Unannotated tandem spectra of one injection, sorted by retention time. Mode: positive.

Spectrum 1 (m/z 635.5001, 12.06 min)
mass,Rel. Int.
635.499,999
633.493,245
328.238,170
633.148,115
541.473,90
330.252,80
523.440,67
331.267,63
283.885,59
633.544,59

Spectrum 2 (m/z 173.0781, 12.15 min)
mass,Rel. Int.
173.077,999
165.974,142
131.080,104
170.796,52

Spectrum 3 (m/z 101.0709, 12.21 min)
mass,Rel. Int.
101.072,999
98.005,69

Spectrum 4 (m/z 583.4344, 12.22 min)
mass,Rel. Int.
583.433,999
581.455,246
581.421,209
527.376,94
580.434,74
387.324,72
302.219,66
580.609,66
546.503,63
219.216,62

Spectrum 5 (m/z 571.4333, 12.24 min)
mass,Rel. Int.
571.433,999
569.415,582
568.560,150
557.449,123
263.155,103
219.140,94
569.494,90
568.451,64
175.149,62
251.125,62

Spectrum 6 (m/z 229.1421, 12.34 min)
mass,Rel. Int.
229.141,999
119.975,375
200.098,141
161.113,136
90.979,127
145.957,122
163.961,122
187.990,112
182.897,107
186.979,107

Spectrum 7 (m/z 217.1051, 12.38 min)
mass,Rel. Int.
217.104,999
150.103,101
151.939,92
171.090,87

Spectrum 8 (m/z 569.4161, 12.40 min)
mass,Rel. Int.
569.419,999
567.432,377
164.921,159
300.301,89
97.100,78
261.223,76
308.261,76
566.420,76
142.936,72
177.100,72

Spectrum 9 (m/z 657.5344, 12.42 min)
mass,Rel. Int.
657.538,999
655.521,375
654.514,50
654.465,32
101.075,30
393.905,28
379.357,21
350.327,20
208.104,19
314.251,19

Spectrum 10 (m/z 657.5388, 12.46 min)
mass,Rel. Int.
657.534,999
655.526,338
654.511,39
637.524,19
346.241,17
263.174,16
654.561,16
655.372,15
132.102,14
346.215,13

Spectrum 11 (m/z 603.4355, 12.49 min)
mass,Rel. Int.
601.476,999
603.434,575
267.134,190
600.473,148
588.504,135
584.487,103
587.515,100
601.537,98
489.375,94
475.378,80

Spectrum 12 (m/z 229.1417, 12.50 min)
mass,Rel. Int.
229.142,999
186.978,149
182.057,116
119.974,93
184.886,74
213.143,51

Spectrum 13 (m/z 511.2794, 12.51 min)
mass,Rel. Int.
142.941,999
511.285,438
508.542,193
509.365,162
451.230,112
394.201,106
509.554,98
319.259,89
161.062,87
161.095,84

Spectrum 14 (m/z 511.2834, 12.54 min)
mass,Rel. Int.
142.939,999
508.588,159
509.389,94
509.335,92
160.950,86
376.386,69
81.070,65
175.130,57
310.920,52
328.967,48

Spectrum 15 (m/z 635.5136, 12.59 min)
mass,Rel. Int.
633.512,999
632.491,629
543.477,504
515.474,402
525.462,291
633.157,279
330.257,221
544.473,172
279.229,157
201.167,148

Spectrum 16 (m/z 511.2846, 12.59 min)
mass,Rel. Int.
142.939,999
511.280,343
144.937,209
508.529,190
160.954,147
508.570,109
285.146,106
473.426,100
361.156,97
205.194,94

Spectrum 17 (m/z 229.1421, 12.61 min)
mass,Rel. Int.
229.141,999
129.975,171
202.147,114
212.124,111
186.977,94
148.083,90
125.032,87
187.092,87
145.956,80
201.970,74

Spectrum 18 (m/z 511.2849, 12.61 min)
mass,Rel. Int.
142.939,999
511.282,309
508.551,154
155.166,93
508.410,78
469.267,69
347.152,64
206.195,59
284.269,59
508.352,59

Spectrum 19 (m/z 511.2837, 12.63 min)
mass,Rel. Int.
142.939,999
347.095,49
160.941,43
81.070,42
109.103,42
343.152,42
509.338,40
256.271,37
508.512,36
189.162,34

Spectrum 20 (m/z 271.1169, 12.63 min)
mass,Rel. Int.
271.115,999
139.087,113
269.207,113
211.129,104
171.092,77
256.264,68

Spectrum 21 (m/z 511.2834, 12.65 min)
mass,Rel. Int.
142.939,999
508.542,82
160.948,69
123.049,65
509.403,65
509.191,63
258.230,61
475.294,61
252.149,59
339.049,52

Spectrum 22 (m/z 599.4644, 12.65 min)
mass,Rel. Int.
599.462,999
597.450,587
489.393,206
279.235,109
291.155,84
195.991,71
101.071,67
246.163,65
596.417,65
596.463,64

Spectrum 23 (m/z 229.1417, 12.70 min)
mass,Rel. Int.
229.142,999
163.971,124
186.983,99
145.941,81
184.891,50

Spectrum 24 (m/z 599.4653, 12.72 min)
mass,Rel. Int.
599.467,999
597.447,414
596.437,133
585.482,110
389.357,83
489.393,71
583.483,68
596.483,56
459.396,51
247.164,50

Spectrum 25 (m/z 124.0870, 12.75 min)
mass,Rel. Int.
124.087,999
123.091,196
123.060,32
124.040,30

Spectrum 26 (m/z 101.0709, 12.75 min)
mass,Rel. Int.
101.071,999
100.079,169
100.111,81
100.015,59
101.103,58

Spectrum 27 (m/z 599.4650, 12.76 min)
mass,Rel. Int.
599.464,999
597.450,277
585.493,77
597.388,65
489.394,63
131.087,49
417.369,43
274.184,42
596.595,39
345.208,35

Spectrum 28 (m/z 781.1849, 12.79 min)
mass,Rel. Int.
781.185,999
725.833,96
184.072,73
447.118,72
373.095,68
355.068,42
225.043,40
372.098,39
300.063,37
725.492,36

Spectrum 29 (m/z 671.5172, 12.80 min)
mass,Rel. Int.
671.522,999
669.502,375
668.492,92
669.972,92
668.570,41
668.394,36
307.186,35
209.100,33
611.454,33
233.147,31

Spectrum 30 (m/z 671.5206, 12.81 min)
mass,Rel. Int.
671.522,999
669.500,505
669.987,116
668.497,64
347.254,40
667.982,39
541.569,36
669.714,36
611.751,30
207.128,29

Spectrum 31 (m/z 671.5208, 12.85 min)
mass,Rel. Int.
671.521,999
669.504,229
669.962,100
668.495,77
669.426,54
669.581,44
263.160,41
364.257,40
338.826,29
353.194,28

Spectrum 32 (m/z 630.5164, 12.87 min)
mass,Rel. Int.
627.495,999
628.499,624
630.515,305
611.498,121

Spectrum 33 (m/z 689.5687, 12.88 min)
mass,Rel. Int.
689.568,999
687.545,242
687.526,220
687.408,107
686.565,106
686.443,92
137.104,50
316.223,44
651.495,44
675.027,39

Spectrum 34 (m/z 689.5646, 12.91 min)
mass,Rel. Int.
689.568,999
687.531,259
686.581,88
687.426,79
686.443,64
686.503,54
421.244,39
547.430,39
641.349,38
166.126,36

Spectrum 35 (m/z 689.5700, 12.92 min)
mass,Rel. Int.
689.570,999
687.551,481
686.540,202
233.175,88
224.139,78
687.411,69
676.697,65
117.092,58
175.136,58
495.019,55

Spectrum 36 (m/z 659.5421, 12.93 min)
mass,Rel. Int.
659.551,999
657.543,924
656.524,188

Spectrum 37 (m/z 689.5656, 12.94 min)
mass,Rel. Int.
689.566,999
687.555,313
686.544,106
686.515,89
687.429,74
175.132,54
223.132,54
184.078,50
685.549,50
307.261,47

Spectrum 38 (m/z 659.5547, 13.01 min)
mass,Rel. Int.
659.549,999
657.544,953
656.526,249
223.130,43
638.524,38
657.434,36
147.116,35

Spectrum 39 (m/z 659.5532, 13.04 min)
mass,Rel. Int.
659.549,999
657.540,847
656.531,313
235.131,34

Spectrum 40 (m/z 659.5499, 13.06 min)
mass,Rel. Int.
659.549,999
657.541,755
656.526,186
641.553,29
447.382,27
391.994,25
655.549,24
148.001,24

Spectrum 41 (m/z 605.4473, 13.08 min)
mass,Rel. Int.
605.455,999
603.494,547
602.483,360
589.524,236
328.235,207
325.212,195
603.413,192
307.263,189
585.485,165
602.527,160

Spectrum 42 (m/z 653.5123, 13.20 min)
mass,Rel. Int.
653.511,999
651.492,387
650.494,62
342.220,56
346.248,41
461.395,41
264.851,38
643.888,37
650.556,33
214.174,32

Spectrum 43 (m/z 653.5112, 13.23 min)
mass,Rel. Int.
653.509,999
651.501,172
346.250,130
651.458,87
124.088,46
101.065,43
215.116,42
347.254,42
316.260,41
281.851,39

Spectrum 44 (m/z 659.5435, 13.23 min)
mass,Rel. Int.
657.536,999
656.528,258
619.411,57
223.132,56
330.257,49
307.266,39
655.517,38
106.064,36
277.206,36
235.130,35

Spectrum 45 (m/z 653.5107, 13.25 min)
mass,Rel. Int.
653.507,999
651.493,195
650.474,97
651.418,58
374.277,38
189.125,37
307.264,33
564.520,33
635.502,33
223.157,32

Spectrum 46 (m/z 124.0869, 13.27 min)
mass,Rel. Int.
124.087,999
123.091,185
124.040,112
124.157,10

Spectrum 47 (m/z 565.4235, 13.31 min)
mass,Rel. Int.
565.427,999
330.249,256
258.158,252
173.094,199
282.282,69
191.105,67
563.464,48
310.307,46
563.497,38
546.495,37

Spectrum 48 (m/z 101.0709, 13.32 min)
mass,Rel. Int.
101.071,999
97.011,112

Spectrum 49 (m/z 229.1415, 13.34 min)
mass,Rel. Int.
229.142,999
186.980,169
163.963,70
184.886,60
165.948,46
121.974,39
211.127,31

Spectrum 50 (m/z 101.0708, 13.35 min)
mass,Rel. Int.
101.071,999

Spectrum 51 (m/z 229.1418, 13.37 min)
mass,Rel. Int.
229.141,999
119.975,97
212.116,78
164.970,57

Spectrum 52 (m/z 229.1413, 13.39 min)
mass,Rel. Int.
229.142,999
119.973,116
186.979,79
163.964,76
162.089,74
190.093,74
125.096,69
142.990,62
184.890,57

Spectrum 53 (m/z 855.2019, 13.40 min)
mass,Rel. Int.
855.204,999
355.073,54
356.075,54
371.103,39
431.091,37
299.062,33
685.518,33
226.043,32
357.058,31
497.310,31

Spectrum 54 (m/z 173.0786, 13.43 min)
mass,Rel. Int.
173.081,999
130.058,162
131.069,107

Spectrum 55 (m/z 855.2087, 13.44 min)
mass,Rel. Int.
855.210,999
852.598,97
683.547,81
684.531,65
225.039,63
325.223,56
816.911,47
223.070,46
226.050,43
852.227,42

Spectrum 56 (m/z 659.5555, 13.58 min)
mass,Rel. Int.
659.548,999
657.539,679
656.531,249
195.067,65
426.418,52
613.567,49
254.151,45
307.702,44
419.392,39
273.257,38

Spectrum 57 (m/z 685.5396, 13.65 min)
mass,Rel. Int.
685.542,999
683.530,268
324.218,41
682.545,41
501.291,34
683.626,32
267.140,30
585.436,29
669.957,29
191.099,28

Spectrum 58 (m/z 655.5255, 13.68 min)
mass,Rel. Int.
655.523,999
653.511,914
652.498,83
346.251,62
348.265,54
330.253,39
211.073,32
237.152,29
263.153,28

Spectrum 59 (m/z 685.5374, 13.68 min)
mass,Rel. Int.
685.540,999
683.532,251
656.417,26
682.504,25
425.937,22
454.968,21
101.073,20
315.271,20
486.412,20
629.092,19

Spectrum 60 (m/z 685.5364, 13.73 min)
mass,Rel. Int.
685.534,999
683.529,181
263.160,70
101.072,52
683.351,35
653.503,34
563.443,32
683.823,32
683.454,31
655.017,30

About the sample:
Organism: Mus musculus
MS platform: maXis
Strain: C57Bl/6
Extract: ethanol-water (9:1)
Antibiotics: ampicillin, vancomycin, neomycin, metronidazole
Treatment: high-fat diet
Method: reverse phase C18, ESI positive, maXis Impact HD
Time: 6 months
Material: feces
Health: NASH, obesity, ABX
Study: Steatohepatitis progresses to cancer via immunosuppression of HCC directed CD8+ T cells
